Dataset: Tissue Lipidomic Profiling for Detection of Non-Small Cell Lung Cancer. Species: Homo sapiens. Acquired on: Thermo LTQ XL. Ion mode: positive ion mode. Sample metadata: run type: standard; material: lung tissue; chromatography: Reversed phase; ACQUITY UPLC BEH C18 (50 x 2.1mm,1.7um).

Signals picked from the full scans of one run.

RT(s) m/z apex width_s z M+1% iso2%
182 156.138 8.0e4 8 - - -
182 232.034 8.0e4 20 - - -
186 398.345 2.1e5 6 1 41 -
186 150.091 1.1e5 105 - - -
186 360.133 7.6e4 11 - - -
187 495.489 1.7e5 7 - - -
187 164.082 1.3e5 13 - - -
187 146.118 1.1e5 46 - - -
187 274.105 7.5e4 9 - - -
188 155.082 7.9e4 5 - - -
189 123.092 1.2e5 136 - - -
189 351.270 9.6e4 24 - - -
189 155.107 9.6e4 24 - - -
189 180.087 8.9e4 13 - - -
190 153.066 9.8e4 18 - - -
190 319.244 9.2e4 13 - - -
190 223.169 8.4e4 18 - - -
190 160.087 8.1e4 9 - - -
190 459.356 7.7e4 13 - - -
192 153.102 9.6e4 61 - - -
192 467.195 9.1e4 15 - - -
192 294.243 8.0e4 9 - - -
192 363.310 7.6e4 23 - - -
193 173.080 1.3e5 55 - - -
193 322.295 1.2e5 153 - - -
193 363.330 1.2e5 139 - - -
193 312.166 1.2e5 63 - - -
193 313.366 1.0e5 14 - - -
193 198.124 9.9e4 20 - - -
193 449.058 9.9e4 12 - - -
193 400.415 8.6e4 11 - - -
193 114.055 7.9e4 8 - - -
194 582.565 1.1e5 11 - - -
194 458.281 1.1e5 47 - - -
194 172.170 9.5e4 69 - - -
194 320.316 9.3e4 12 - - -
194 410.348 9.3e4 15 - - -
194 136.112 9.1e4 12 - - -
194 450.335 7.3e4 7 - - -
195 485.476 1.8e5 13 - - -
